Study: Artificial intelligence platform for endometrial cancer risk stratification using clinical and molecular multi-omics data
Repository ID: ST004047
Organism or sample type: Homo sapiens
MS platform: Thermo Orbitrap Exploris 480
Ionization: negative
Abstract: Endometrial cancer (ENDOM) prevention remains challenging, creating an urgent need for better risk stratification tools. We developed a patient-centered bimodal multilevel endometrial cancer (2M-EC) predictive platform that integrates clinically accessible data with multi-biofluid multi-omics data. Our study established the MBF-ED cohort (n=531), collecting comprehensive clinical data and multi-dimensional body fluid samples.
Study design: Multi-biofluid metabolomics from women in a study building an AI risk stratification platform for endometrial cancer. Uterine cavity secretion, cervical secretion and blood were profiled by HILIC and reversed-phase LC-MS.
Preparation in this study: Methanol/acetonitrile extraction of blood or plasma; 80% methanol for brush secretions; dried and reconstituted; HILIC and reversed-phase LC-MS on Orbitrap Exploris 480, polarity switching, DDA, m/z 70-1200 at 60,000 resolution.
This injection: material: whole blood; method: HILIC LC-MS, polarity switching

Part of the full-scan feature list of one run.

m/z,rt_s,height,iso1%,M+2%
369.138,37,3.5e6,-,-
283.039,37,2.0e6,-,-
841.292,37,1.9e6,-,-
117.929,37,9.5e5,-,-
214.029,38,5.7e6,-,-
359.295,38,4.3e6,-,-
293.958,38,2.4e6,-,-
453.141,38,2.0e6,-,-
337.311,38,7.6e6,-,-
353.180,38,4.8e6,-,-
89.013,39,7.9e6,-,-
333.281,39,2.9e6,-,-
228.045,40,6.7e6,-,-
295.264,40,5.8e6,-,-
455.353,40,6.6e6,-,-
431.353,40,4.1e6,-,-
535.309,40,3.4e6,-,-
433.332,40,2.6e6,-,-
240.076,41,8.7e6,-,-
325.184,41,7.6e6,-,-
519.278,41,7.5e6,-,-
265.148,41,6.6e6,-,-
433.369,41,6.2e6,-,-
311.168,41,5.8e6,-,-
293.179,41,5.6e6,-,-
381.337,41,5.5e6,-,-
493.157,41,5.4e6,-,-
435.384,41,4.4e6,-,-
187.012,41,2.1e6,-,-
138.971,41,2.0e6,-,-
419.353,42,7.6e6,-,-
469.332,42,5.8e6,-,-
149.987,42,5.7e6,-,-
79.957,42,5.2e6,-,-
206.093,42,3.3e6,-,-
453.394,42,3.0e6,-,-
369.159,42,2.3e6,-,-
355.286,42,8.0e6,-,-
293.212,42,5.4e6,-,-
80.965,42,5.3e6,-,-
315.041,42,4.1e6,-,-
321.243,42,4.0e6,-,-
417.195,42,2.3e6,-,-
247.083,43,5.7e6,-,-
122.976,43,4.2e6,-,-
419.210,43,3.7e6,-,-
311.223,43,3.6e6,-,-
565.284,43,3.4e6,-,-
100.934,43,3.3e6,-,-
436.351,43,2.2e6,-,-
167.035,44,8.0e6,-,-
164.039,44,7.8e6,-,-
431.138,44,5.6e6,-,-
375.184,44,6.9e6,-,-
243.197,44,3.9e6,-,-
293.630,44,3.1e6,-,-
431.211,45,6.5e6,-,-
415.322,45,5.2e6,-,-
286.622,45,5.0e6,-,-
183.139,46,7.9e6,-,-
561.488,46,7.6e6,-,-
505.426,46,6.0e6,-,-
533.457,46,4.5e6,-,-
195.139,46,4.3e6,-,-
267.197,46,2.0e6,-,-
393.302,46,7.7e6,-,-
471.348,46,7.5e6,36,-
451.380,46,7.5e6,-,-
453.359,46,6.8e6,-,-
167.108,46,6.4e6,-,-
411.348,46,6.2e6,-,-
176.072,46,5.4e6,-,-
183.103,46,5.4e6,-,-
407.317,46,5.3e6,-,-
452.383,46,4.9e6,-,-
403.358,46,4.2e6,-,-
409.332,46,4.1e6,-,-
215.165,46,3.8e6,-,-
395.317,46,3.5e6,-,-
193.123,46,3.4e6,-,-
527.410,46,3.2e6,-,-
461.363,46,3.1e6,-,-
543.405,46,2.9e6,-,-
389.343,46,2.3e6,-,-
365.270,47,8.8e6,-,-
143.108,47,8.7e6,-,-
579.499,47,8.6e6,35,-
515.374,47,8.1e6,-,-
315.254,47,7.2e6,-,-
479.338,47,7.0e6,-,-
507.369,47,7.0e6,-,-
860.480,47,6.3e6,-,-
435.312,47,6.3e6,-,-
311.223,47,6.0e6,-,-
587.431,47,5.1e6,-,-
449.329,47,5.0e6,-,-
748.529,47,5.0e6,-,-
213.150,47,4.5e6,-,-
441.359,47,4.5e6,-,-
762.507,47,4.5e6,-,-
886.481,47,4.1e6,65,-
429.301,47,4.0e6,-,-
141.092,47,3.9e6,-,-
510.291,47,3.6e6,-,-
389.270,47,3.5e6,-,-
884.481,47,3.5e6,-,-
513.415,47,3.2e6,-,-
425.327,47,3.2e6,-,-
888.500,47,3.0e6,-,-
515.411,47,3.0e6,-,-
407.280,47,3.0e6,-,-
405.301,47,2.9e6,-,-
129.030,47,2.5e6,-,-
911.619,47,1.9e6,-,-
129.092,47,1.7e6,-,-
770.569,48,6.5e6,-,-
886.617,48,4.6e6,-,-
792.553,48,4.3e6,-,-
764.522,48,3.8e6,-,-
794.570,48,3.7e6,51,-
814.560,48,3.7e6,-,-
864.497,48,3.4e6,-,-
128.072,48,2.4e6,-,-
890.511,48,1.7e6,-,-
78.922,48,3.9e6,-,-
269.249,48,2.7e6,-,-
1038.807,48,2.2e6,-,-
1062.809,48,2.0e6,-,-
1036.795,48,1.9e6,-,-
1064.822,48,1.1e6,-,-
1060.795,48,1.0e6,-,-
309.280,49,2.7e6,-,-
329.249,49,2.3e6,-,-
267.233,49,2.2e6,-,-
412.984,49,1.9e6,-,-
363.252,49,1.9e6,-,-
410.987,49,1.9e6,-,-
328.236,49,1.8e6,-,-
251.202,49,1.5e6,-,-
331.264,49,1.3e6,-,-
301.217,49,1.1e6,-,-
284.258,49,8.6e5,-,-
254.091,49,4.7e6,21,-
100.004,49,4.3e6,-,-
305.249,49,3.0e6,-,-
361.236,49,2.1e6,-,-
413.200,49,1.7e6,-,-
370.177,49,1.3e6,-,-
76.970,49,1.0e6,-,-
155.071,49,1.0e6,-,-
615.344,49,9.4e5,-,-
201.023,50,1.2e6,-,-
80.923,50,9.1e5,-,-
249.186,50,9.1e5,-,-
239.054,50,7.8e5,-,-
385.169,51,6.2e6,25,-
383.153,51,2.0e6,-,-
397.205,51,1.9e6,-,-
259.010,51,1.7e6,-,-
449.131,51,1.3e6,-,-
343.995,51,1.1e6,-,-
280.226,51,8.8e5,-,-
636.855,51,8.4e5,-,-
184.823,51,2.4e6,-,-
140.986,51,1.5e6,-,-
268.997,51,9.0e5,-,-
429.195,51,8.7e5,-,-
624.856,51,8.6e5,-,-
391.225,51,7.7e5,-,-
232.029,51,6.8e5,-,-
387.185,52,8.2e6,24,-
182.825,52,5.0e6,-,-
247.072,52,4.1e6,32,-
180.827,52,2.5e6,-,-
240.075,52,1.5e6,-,-
200.797,52,9.2e5,-,-
213.006,52,5.8e5,-,-
178.844,53,5.0e6,-,-
180.842,53,4.8e6,-,-
129.064,53,2.6e6,-,-
230.964,53,1.6e6,-,-
395.190,53,1.6e6,-,-
198.799,53,1.5e6,-,-
431.138,53,1.3e6,-,-
233.057,53,1.0e6,-,-
98.025,53,9.7e5,-,-
269.628,53,9.6e5,-,-
245.067,53,8.9e5,-,-
677.418,53,8.7e5,-,-
280.612,53,9.3e5,-,-
300.638,53,8.6e5,-,-
914.648,53,8.1e5,-,-
232.011,53,7.8e5,-,-
231.052,53,6.5e5,-,-
232.962,54,1.6e6,-,-
214.018,54,1.4e6,-,-
493.157,54,1.2e6,-,-
398.172,54,1.1e6,-,-
431.211,54,9.8e5,-,-
179.844,54,7.3e5,-,-
